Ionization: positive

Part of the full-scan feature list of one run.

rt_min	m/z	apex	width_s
12.75	101.508	1.0e1	4
12.75	102.126	8.3e0	3
12.75	146.991	5.1e0	3
12.76	130.970	1.6e1	5
12.76	217.877	5.1e0	4
12.77	451.353	6.1e0	3
12.77	110.519	5.1e0	5
12.77	131.929	3.0e0	6
12.78	186.967	3.7e1	5
12.78	115.967	2.8e1	4
12.79	113.017	3.0e1	6
12.79	101.072	1.8e1	10
12.79	158.004	1.0e1	5
12.79	160.984	6.1e0	10
12.80	195.991	9.1e0	10
12.81	469.390	7.1e0	3
12.81	110.975	4.1e0	4
12.82	117.962	1.5e1	7
12.82	213.886	6.1e0	3
12.82	176.986	4.1e0	5
12.82	111.679	4.1e0	4
12.83	241.888	2.5e1	2
12.84	128.953	1.4e1	4
12.84	102.038	4.1e0	2
12.85	182.964	3.3e1	2
12.85	223.991	2.3e1	19
12.85	429.316	2.3e1	9
12.85	102.129	1.1e1	5
12.85	142.985	1.1e1	4
12.85	185.993	6.5e0	5
12.85	108.959	5.1e0	2
12.85	116.972	3.0e0	5
12.86	138.975	1.2e1	6
12.86	101.506	1.0e1	4
12.86	102.507	9.1e0	3
12.86	126.967	5.1e0	6
12.87	243.888	2.8e1	10
12.87	174.958	6.1e0	5
12.88	385.293	2.1e1	7
12.88	145.956	1.9e1	6
12.88	274.868	1.2e1	4
12.88	102.124	8.1e0	9
12.88	356.850	2.0e0	5
12.89	100.953	6.1e0	3
12.89	366.338	3.0e0	5
12.90	140.961	1.8e1	7
12.90	137.964	1.6e1	3
12.90	340.351	7.1e0	7
12.90	111.947	4.7e0	2
12.90	100.010	1.6e1	11
12.90	101.010	1.2e1	5
12.90	111.978	1.1e1	4
12.92	102.511	4.1e0	4
12.93	432.814	2.0e0	3
12.93	511.404	2.0e0	6
12.94	224.995	5.1e0	6
12.95	452.386	4.1e0	7
12.96	185.986	6.1e0	7
12.96	161.972	6.1e0	4
12.97	165.993	1.7e1	7
12.97	126.966	4.1e0	3
12.97	540.447	2.3e0	2
12.98	112.517	2.8e1	28
12.98	149.988	5.1e0	5
12.99	101.506	1.1e1	5
12.99	102.516	3.0e0	9
13.00	100.013	2.2e1	3
13.00	223.986	2.0e1	6
13.00	117.963	1.3e1	5
13.00	363.309	1.1e1	3
13.00	125.959	6.1e0	4
13.01	284.907	1.6e1	3
13.01	114.069	6.1e0	5
13.01	159.972	4.6e0	3
13.01	156.992	1.4e1	3
13.01	182.191	6.1e0	3
13.02	385.286	1.6e1	4
13.02	137.967	1.1e1	8
13.02	144.985	7.5e0	5
13.02	293.890	5.1e0	4
13.03	101.017	6.1e0	3
13.04	385.300	1.3e1	5
13.04	100.955	6.1e0	6
13.05	142.989	1.7e1	5
13.05	111.981	1.1e1	5
13.05	114.014	8.1e0	6
13.05	101.966	4.1e0	3
13.06	245.885	1.7e1	5
13.06	363.320	1.1e1	5
13.06	178.999	7.1e0	4
13.06	113.518	5.1e0	6
13.06	928.249	2.0e0	5
13.06	126.977	4.1e0	4
13.06	155.962	4.1e0	6
13.06	166.474	2.0e0	5
13.07	140.993	3.4e1	13
13.08	101.070	1.8e1	10
13.08	101.509	1.6e1	3
13.08	125.969	1.3e1	5
13.08	142.955	5.3e0	5
13.08	354.930	5.1e0	3
13.09	130.972	9.1e0	5
13.09	109.968	2.0e0	3
13.10	100.008	1.1e1	3
13.10	286.917	8.2e0	5
13.11	161.977	5.1e0	5
13.12	113.014	2.5e1	10
13.12	491.183	3.0e0	5
13.12	112.963	7.8e0	4
13.12	114.077	4.7e0	5
13.12	103.949	2.0e0	5
13.13	113.968	2.3e1	4
13.14	128.035	6.1e0	4
13.15	223.992	2.4e1	4
13.15	245.882	1.9e1	4
13.15	102.510	7.1e0	2
13.16	284.903	1.8e1	4
13.16	142.995	1.8e1	4
13.16	101.964	4.1e0	3
13.17	144.986	1.3e1	6
13.17	341.903	3.0e0	3
13.17	148.963	2.0e0	4
13.18	112.515	2.6e1	11
13.18	109.020	4.1e0	5
13.19	125.962	8.9e0	4
13.20	243.892	3.1e1	9
13.20	166.983	4.8e0	5
13.21	140.997	3.0e1	14
13.21	137.964	1.2e1	10
13.21	141.460	2.0e0	4
13.22	244.892	1.1e1	5
13.22	367.834	4.1e0	4
13.22	790.604	3.0e0	5
13.23	243.887	3.0e1	9
13.23	101.507	1.3e1	5
13.23	101.961	5.9e0	4
13.23	111.770	3.0e0	4
13.23	111.910	3.0e0	6
13.23	241.888	2.3e1	3
13.23	536.173	5.1e0	2
13.24	182.194	5.1e0	5
13.24	448.814	3.0e0	4
13.25	509.272	8.1e0	6
13.26	141.957	2.8e1	3
13.26	142.988	2.3e1	4
13.26	111.426	4.1e0	6
13.28	505.263	1.9e1	5
13.28	223.992	2.4e1	6
13.28	101.069	1.7e1	6
13.28	111.932	4.1e0	5
13.28	111.398	3.0e0	6
13.30	141.982	3.5e1	6
13.30	271.096	8.1e0	3
13.31	113.016	3.1e1	19
13.31	241.888	3.0e1	13
13.31	145.958	2.3e1	4
13.31	417.255	9.8e0	4
13.31	102.128	6.1e0	4
13.32	537.187	1.0e1	8
13.33	144.986	1.1e1	6
13.33	179.000	9.1e0	4
13.34	243.885	3.2e1	5
13.34	312.266	2.6e1	4
13.34	100.013	1.6e1	14
13.34	101.511	1.2e1	3
13.35	165.987	1.9e1	3
13.35	142.992	1.6e1	6
13.35	242.891	4.1e0	3
13.35	102.039	3.0e0	6
13.36	505.252	2.5e1	4
13.36	271.098	7.0e0	4
13.38	117.962	1.3e1	4
13.38	144.954	5.1e0	3
13.39	114.974	5.1e0	2
13.39	112.084	3.9e0	7
13.39	125.968	1.5e1	6
13.40	447.255	3.4e1	11
13.40	110.021	2.7e1	8
13.41	140.956	1.0e1	3
13.42	115.967	2.7e1	11
13.42	505.261	2.7e1	5
13.42	483.278	1.8e1	5
13.42	100.009	1.7e1	5
13.43	110.973	4.1e0	4
13.45	178.988	8.1e0	6
13.45	149.024	8.1e0	4
13.45	183.968	7.1e0	4
13.45	295.896	5.1e0	4
13.45	158.965	3.7e1	11
13.45	243.887	3.4e1	4
13.45	141.958	3.1e1	8
13.45	154.971	1.9e1	6
13.45	138.975	1.7e1	5
13.45	185.984	5.1e0	3
13.49	245.880	1.7e1	4
13.50	160.976	6.1e0	5
13.50	243.882	3.1e1	3
13.50	195.998	5.6e0	5
13.50	111.121	5.1e0	11
13.50	102.077	4.1e0	4
13.51	223.990	3.1e1	12
13.52	165.989	1.9e1	3
13.52	140.957	1.7e1	4
13.53	112.089	5.7e0	7
13.54	112.517	3.3e1	7
13.54	156.995	1.1e1	5
13.55	466.244	8.1e0	4
13.55	290.609	8.1e0	7
13.56	443.350	1.0e1	4
13.56	125.970	1.0e1	4
13.56	144.985	1.9e1	3
13.56	165.986	1.8e1	11
13.56	101.070	1.6e1	3
13.58	140.994	3.9e1	17
13.58	483.263	1.3e1	7
13.59	102.509	4.1e0	5
13.60	115.967	2.7e1	6
13.60	140.469	7.1e0	6
13.61	154.970	2.1e1	6
13.61	113.966	1.8e1	9
13.61	124.959	6.1e0	5
13.62	417.222	7.8e0	5
13.63	145.956	3.5e1	21
13.63	137.963	9.1e0	4
13.63	113.515	7.0e0	4
13.64	245.881	1.7e1	7
13.64	117.957	1.1e1	5
13.64	834.623	7.1e0	4
13.64	111.871	3.0e0	3
13.65	100.011	2.2e1	18
13.66	138.978	9.3e0	8
13.66	290.621	8.1e0	5
13.66	112.405	4.1e0	4
13.67	112.971	7.1e0	4
13.67	465.261	3.1e1	9
13.67	284.919	1.9e1	4
13.67	142.987	1.8e1	5
13.67	541.169	7.3e0	6
13.68	114.014	1.3e1	9
13.69	101.508	1.5e1	17
13.69	795.526	6.7e0	4
13.70	115.963	2.6e1	15
13.70	113.017	2.5e1	8
13.71	112.964	9.1e0	5
13.71	883.596	4.1e0	3
13.72	101.073	1.7e1	12
13.72	443.341	1.0e1	7
13.72	117.963	1.2e1	7
13.72	537.173	8.1e0	6
13.72	256.900	7.1e0	4
13.72	195.995	5.1e0	4
13.74	186.984	3.6e1	6
13.74	112.518	3.0e1	11
13.74	271.098	4.1e0	5
13.74	928.217	3.0e0	5
13.75	182.970	3.2e1	3
13.75	274.898	5.1e0	5
13.76	142.994	2.2e1	5
13.76	102.130	8.1e0	3
13.78	141.958	3.3e1	7
13.79	100.959	1.1e1	4
13.81	241.890	2.4e1	4
13.82	452.439	5.1e0	3
13.83	154.970	2.6e1	2
13.83	144.982	1.3e1	6
13.83	288.901	4.1e0	4
13.83	186.980	3.9e1	4
13.83	101.009	1.1e1	11
13.83	161.976	6.1e0	5
13.84	443.329	8.1e0	7
13.85	115.967	2.6e1	4
13.85	128.955	8.1e0	8
13.85	160.981	4.3e0	4
13.87	141.986	3.4e1	3
13.87	149.023	7.3e0	3
13.87	102.508	5.1e0	5
13.87	112.259	5.1e0	6
13.87	791.581	5.1e0	4
13.88	113.017	3.2e1	8
13.88	223.987	2.5e1	8
13.88	614.488	1.1e1	4
13.88	100.956	9.1e0	7
13.89	165.994	1.2e1	5
13.89	178.988	9.1e0	7
13.91	115.964	3.2e1	7
13.91	137.968	1.2e1	4
13.91	185.992	8.1e0	13
13.93	125.970	9.1e0	4
13.94	142.996	2.1e1	5
13.94	100.009	1.8e1	8
13.95	113.964	1.9e1	30
13.95	707.486	1.0e1	5
13.95	619.414	5.1e0	4
13.96	182.966	3.9e1	14
13.97	113.015	4.0e1	6
13.97	117.963	1.7e1	4
13.97	156.993	1.6e1	3
13.97	113.519	1.4e1	3
13.97	531.390	9.1e0	4
13.97	293.891	5.1e0	3
13.98	114.015	1.2e1	15
13.98	167.985	4.1e0	3
13.99	142.990	1.8e1	14
13.99	927.260	4.1e0	5
14.00	102.124	9.1e0	4
14.00	796.545	1.2e1	5
14.00	101.013	9.2e0	13
14.00	188.989	5.1e0	5
14.01	113.017	3.5e1	5
14.01	101.072	1.9e1	23
14.02	639.164	1.5e1	4
14.03	708.525	3.0e0	3
14.04	145.958	2.4e1	12
14.04	100.011	1.2e1	5
14.05	241.880	2.0e1	4
14.05	144.986	1.6e1	4
14.05	156.986	1.1e1	4
14.05	746.566	1.0e1	9
14.05	422.391	9.1e0	5
14.06	183.965	8.1e0	5
14.08	311.264	3.8e1	3
14.08	271.094	2.0e1	3
14.08	149.020	9.1e0	6
14.08	364.338	6.1e0	3
14.09	114.072	3.0e0	4
14.10	160.978	5.1e0	2
14.11	100.013	2.0e1	30
14.11	138.978	1.1e1	3
14.11	154.973	1.1e1	4
14.11	399.306	1.0e1	3
14.11	575.399	8.1e0	7
14.11	337.275	7.1e0	3
14.12	639.131	1.7e1	9
14.12	510.433	1.1e1	6
14.12	103.960	5.1e0	3
14.12	663.476	5.1e0	3
14.12	161.971	4.4e0	3
14.13	115.966	2.4e1	5
14.13	153.968	7.4e0	4
14.13	188.985	6.1e0	5
14.14	186.980	3.4e1	6
14.14	158.965	1.9e1	7
14.14	506.264	1.6e1	3
14.14	335.147	1.0e1	3
14.14	114.017	8.1e0	5
14.15	101.070	2.1e1	8
14.15	257.919	5.1e0	5
14.16	112.514	2.6e1	5
14.17	271.089	2.2e1	4
14.17	685.109	8.1e0	3
14.17	527.441	8.1e0	4
14.18	640.135	9.1e0	11
14.18	258.908	7.1e0	7
14.20	658.505	1.4e1	5
14.21	115.966	2.2e1	6
14.21	526.433	1.4e1	8
14.21	272.096	1.1e1	3
14.21	965.549	1.0e1	3
14.22	102.127	1.3e1	4
14.22	144.982	1.7e1	3
14.23	619.443	8.1e0	2
14.24	142.992	1.9e1	12
14.24	256.918	1.1e1	6
14.24	641.124	8.9e0	7
14.24	112.090	6.1e0	3
14.25	541.183	2.6e1	4
14.26	245.879	2.4e1	21
14.27	182.960	3.5e1	5
14.27	137.962	6.1e0	4
14.27	751.548	5.1e0	7
14.27	271.098	2.4e1	6
14.27	101.509	1.5e1	7
14.27	687.129	9.1e0	2
14.28	158.967	2.0e1	3
14.29	146.980	7.1e0	5
14.29	125.979	5.1e0	5
14.29	571.470	5.1e0	5
14.30	223.987	2.1e1	5
14.30	149.025	1.3e1	3
14.30	117.962	1.1e1	3
14.30	592.569	1.0e1	5
14.30	590.589	9.1e0	3
14.31	165.988	1.7e1	5
14.31	156.989	1.1e1	4
14.32	111.690	3.0e0	5
14.33	312.257	1.3e1	6
14.33	590.589	9.1e0	3
14.33	102.131	7.1e0	3
14.33	522.495	6.7e0	5
14.33	377.324	6.1e0	4
14.34	408.356	9.1e0	6
14.34	391.820	5.1e0	4
14.35	466.270	3.9e1	5
14.35	115.970	2.3e1	4
14.35	113.515	1.3e1	5
14.35	154.961	7.1e0	4
14.35	182.190	6.1e0	6
14.35	147.952	6.1e0	3
14.36	156.994	1.5e1	4
14.36	399.295	1.5e1	4
